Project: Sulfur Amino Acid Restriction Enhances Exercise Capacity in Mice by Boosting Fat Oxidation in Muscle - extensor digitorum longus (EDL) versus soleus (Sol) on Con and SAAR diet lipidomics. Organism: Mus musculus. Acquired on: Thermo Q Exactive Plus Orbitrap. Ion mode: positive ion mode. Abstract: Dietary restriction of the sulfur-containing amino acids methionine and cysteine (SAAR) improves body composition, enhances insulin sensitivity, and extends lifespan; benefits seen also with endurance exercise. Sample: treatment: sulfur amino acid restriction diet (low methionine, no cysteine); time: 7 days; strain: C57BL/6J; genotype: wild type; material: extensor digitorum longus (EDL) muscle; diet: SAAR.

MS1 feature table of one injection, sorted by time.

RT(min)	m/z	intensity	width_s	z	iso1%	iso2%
6.00	650.161	8.8e5	7	-	-	-
6.00	661.167	8.5e5	6	-	-	-
6.00	860.535	7.9e5	7	3	125	-
6.00	875.211	6.5e5	7	3	126	-
6.00	664.411	3.7e5	10	-	-	-
6.02	531.241	8.8e5	22	1	31	-
6.02	683.180	8.2e5	7	-	-	-
6.02	672.174	7.5e5	7	-	-	-
6.02	671.923	6.3e5	7	-	-	-
6.02	889.886	6.0e5	7	3	115	-
6.02	682.929	5.8e5	7	2	94	-
6.02	660.917	5.7e5	7	2	130	-
6.02	904.561	5.0e5	7	3	167	-
6.02	890.889	3.5e5	6	-	-	-
6.02	683.681	3.1e5	6	-	-	-
6.05	716.200	8.7e5	7	-	-	-
6.05	705.193	8.6e5	6	-	-	-
6.05	694.187	6.8e5	7	-	-	-
6.05	704.942	6.1e5	6	2	88	-
6.05	693.936	5.7e5	7	2	115	-
6.05	919.237	5.3e5	10	3	114	-
6.05	806.437	2.9e5	29	-	-	-
6.05	316.162	2.7e5	8	-	-	-
6.05	697.681	2.7e5	7	-	-	-
6.07	738.464	8.8e5	8	-	-	-
6.07	738.213	7.7e5	7	-	-	-
6.07	727.206	7.0e5	7	2	44	-
6.07	737.962	5.9e5	6	-	-	-
6.07	963.598	5.9e5	6	-	-	-
6.07	978.273	4.9e5	7	-	-	-
6.07	715.949	4.9e5	8	2	121	-
6.07	726.955	4.9e5	7	-	-	-
6.07	594.177	4.8e5	8	-	-	-
6.07	933.912	4.2e5	7	3	159	-
6.07	963.932	4.0e5	6	-	-	-
6.07	948.587	4.0e5	8	3	139	-
6.07	978.607	3.8e5	6	-	-	-
6.07	300.180	2.8e5	15	-	-	-
6.09	760.476	7.8e5	7	-	-	-
6.09	749.219	7.1e5	8	-	-	-
6.09	760.226	7.0e5	8	2	68	-
6.09	749.470	6.7e5	7	-	-	-
6.09	759.975	4.6e5	6	-	-	-
6.09	611.787	4.3e5	8	-	-	-
6.12	793.496	7.8e5	6	-	-	-
6.12	782.239	7.1e5	7	-	-	-
6.12	793.245	6.6e5	8	2	61	-
6.12	771.232	6.1e5	10	-	-	-
6.12	620.793	6.1e5	7	-	-	-
6.12	638.404	6.0e5	6	-	-	-
6.12	638.203	4.8e5	8	-	-	-
6.12	629.398	4.3e5	6	-	-	-
6.12	770.981	4.1e5	10	2	136	-
6.12	611.988	3.5e5	7	-	-	-
6.14	804.503	7.6e5	8	-	-	-
6.14	804.252	7.3e5	11	-	-	-
6.14	815.259	7.1e5	8	2	65	-
6.14	655.814	5.8e5	7	-	-	-
6.14	826.014	5.7e5	7	2	113	-
6.14	647.209	5.2e5	10	-	-	-
6.14	656.014	5.2e5	6	-	-	-
6.14	664.820	5.0e5	8	-	-	-
6.14	620.593	4.7e5	7	-	-	-
6.14	837.021	4.6e5	7	2	162	-
6.14	792.995	4.4e5	7	-	-	-
6.14	396.274	3.5e5	25	-	-	-
6.16	826.265	7.9e5	7	-	-	-
6.16	848.278	7.3e5	6	2	62	-
6.16	837.272	6.6e5	10	2	53	-
6.16	664.619	6.0e5	6	-	-	-
6.16	356.243	5.7e5	21	-	-	-
6.16	682.229	5.4e5	10	-	-	-
6.16	673.625	5.1e5	7	-	-	-
6.16	691.034	5.0e5	7	-	-	-
6.16	316.248	4.8e5	8	-	-	-
6.16	848.027	4.2e5	6	2	145	-
6.16	815.008	3.6e5	7	-	-	-
6.16	656.215	3.1e5	6	-	-	-
6.16	655.613	3.1e5	6	-	-	-
6.16	382.258	3.0e5	27	-	-	-
6.19	408.259	1.0e6	45	-	-	-
6.19	859.284	7.0e5	8	2	53	-
6.19	870.542	5.9e5	8	-	-	-
6.19	699.840	4.7e5	8	-	-	-
6.19	691.235	4.5e5	7	-	-	-
6.19	726.255	4.2e5	7	-	-	-
6.19	708.645	4.1e5	7	-	-	-
6.19	859.034	4.0e5	6	2	148	-
6.19	881.047	3.2e5	6	-	-	-
6.21	717.651	5.1e5	6	-	-	-
6.21	717.450	4.4e5	8	-	-	-
6.21	892.304	4.0e5	8	-	-	-
6.21	892.555	3.8e5	7	-	-	-
6.23	735.262	4.1e5	6	-	-	-
6.23	353.172	3.8e5	13	-	-	-
6.26	327.159	1.4e6	8	-	-	-
6.26	616.317	4.0e5	15	-	-	-
6.26	315.264	3.5e5	6	-	-	-
6.28	358.258	2.0e6	17	1	19	-
6.28	370.295	3.0e5	10	-	-	-
6.30	429.248	1.3e6	11	-	-	-
6.30	542.280	8.9e5	17	-	-	-
6.30	342.263	3.6e5	15	-	-	-
6.30	570.275	3.1e5	6	-	-	-
6.33	440.212	7.2e5	24	-	-	-
6.33	762.411	6.9e5	22	-	-	-
6.35	688.374	1.9e6	18	1	30	-
6.35	610.379	1.2e6	46	-	-	-
6.35	619.293	9.8e5	13	-	-	-
6.35	584.364	6.9e5	15	-	-	-
6.35	332.193	5.8e5	20	-	-	-
6.35	556.332	5.1e5	18	-	-	-
6.35	285.169	5.0e5	19	-	-	-
6.35	338.180	4.7e5	6	-	-	-
6.35	693.330	4.7e5	11	-	-	-
6.35	344.243	3.8e5	21	-	-	-
6.35	644.348	3.5e5	8	-	-	-
6.37	536.342	2.1e6	28	1	34	-
6.37	622.379	2.1e6	28	1	34	-
6.37	468.243	1.7e6	17	-	-	-
6.37	384.274	1.7e6	18	-	-	-
6.37	545.256	1.6e6	14	1	24	-
6.37	330.227	8.0e5	15	-	-	-
6.37	602.338	7.6e5	17	-	-	-
6.37	372.274	5.6e5	19	-	-	-
6.37	496.238	5.4e5	13	-	-	-
6.37	607.293	5.1e5	11	-	-	-
6.37	570.312	4.9e5	15	-	-	-
6.37	597.367	3.9e5	14	-	-	-
6.37	749.356	3.9e5	13	-	-	-
6.37	676.374	3.4e5	8	-	-	-
6.37	554.353	3.2e5	21	-	-	-
6.37	291.159	2.8e5	10	-	-	-
6.40	533.257	1.0e6	17	-	-	-
6.40	453.252	9.2e5	14	-	-	-
6.40	307.151	7.9e5	15	-	-	-
6.40	686.359	7.6e5	24	-	-	-
6.40	496.275	7.2e5	28	-	-	-
6.40	820.453	7.0e5	13	-	-	-
6.40	675.319	6.2e5	18	-	-	-
6.40	454.228	5.3e5	6	-	-	-
6.40	509.315	4.6e5	42	-	-	-
6.40	586.307	3.8e5	15	-	-	-
6.40	547.273	3.0e5	45	-	-	-
6.40	528.353	3.0e5	18	-	-	-
6.40	722.431	2.9e5	8	-	-	-
6.42	746.416	1.4e6	19	1	43	-
6.42	419.241	6.0e5	7	-	-	-
6.42	760.395	4.2e5	8	-	-	-
6.42	751.372	3.8e5	11	-	-	-
6.42	736.447	3.4e5	11	-	-	-
6.44	471.219	1.5e6	17	-	-	-
6.44	528.301	1.2e6	22	-	-	-
6.44	325.143	1.1e6	7	-	-	-
6.44	311.127	1.1e6	7	-	-	-
6.44	261.109	1.0e6	13	-	-	-
6.44	304.175	8.7e5	29	-	-	-
6.44	343.153	7.5e5	7	-	-	-
6.44	457.204	5.3e5	25	-	-	-
6.47	612.322	1.5e6	26	-	-	-
6.47	385.183	1.1e6	35	-	-	-
6.47	344.279	1.0e6	7	-	-	-
6.47	406.206	9.6e5	22	-	-	-
6.47	677.335	7.4e5	17	-	-	-
6.47	360.180	7.3e5	6	-	-	-
6.47	690.390	5.1e5	7	-	-	-
6.47	558.363	3.9e5	17	-	-	-
6.49	376.211	1.9e6	18	-	-	-
6.49	477.335	1.8e6	15	1	43	-
6.49	364.196	1.5e6	21	-	-	-
6.49	601.283	7.5e5	22	-	-	-
6.49	970.505	7.3e5	6	-	-	-
6.49	591.298	6.0e5	12	-	-	-
6.49	442.337	5.6e5	6	-	-	-
6.49	654.405	5.6e5	14	-	-	-
6.51	394.206	2.4e6	14	-	-	-
6.51	370.294	2.2e6	10	-	-	-
6.51	506.332	1.8e6	25	-	-	-
6.51	476.321	1.7e6	40	-	-	-
6.51	397.182	1.6e6	11	-	-	-
6.51	744.401	1.3e6	31	-	-	-
6.51	603.298	1.2e6	17	-	-	-
6.51	660.380	1.1e6	10	-	-	-
6.51	604.353	9.9e5	7	-	-	-
6.53	530.317	2.1e6	10	-	-	-
6.53	459.219	1.8e6	21	-	-	-
6.53	568.296	1.2e6	24	-	-	-
6.53	258.279	1.2e6	6	-	-	-
6.53	480.244	9.2e5	35	-	-	-
6.53	778.406	8.7e5	6	-	-	-
6.53	534.363	7.7e5	46	-	-	-
6.53	352.196	7.6e5	8	-	-	-
6.53	804.459	7.5e5	11	-	-	-
6.53	422.274	7.4e5	17	-	-	-
6.53	668.421	5.8e5	15	-	-	-
6.53	698.432	5.7e5	14	-	-	-
6.56	538.285	2.4e6	26	-	-	-
6.56	753.350	2.1e6	8	-	-	-
6.56	432.295	2.0e6	15	-	-	-
6.56	704.369	1.6e6	10	-	-	-
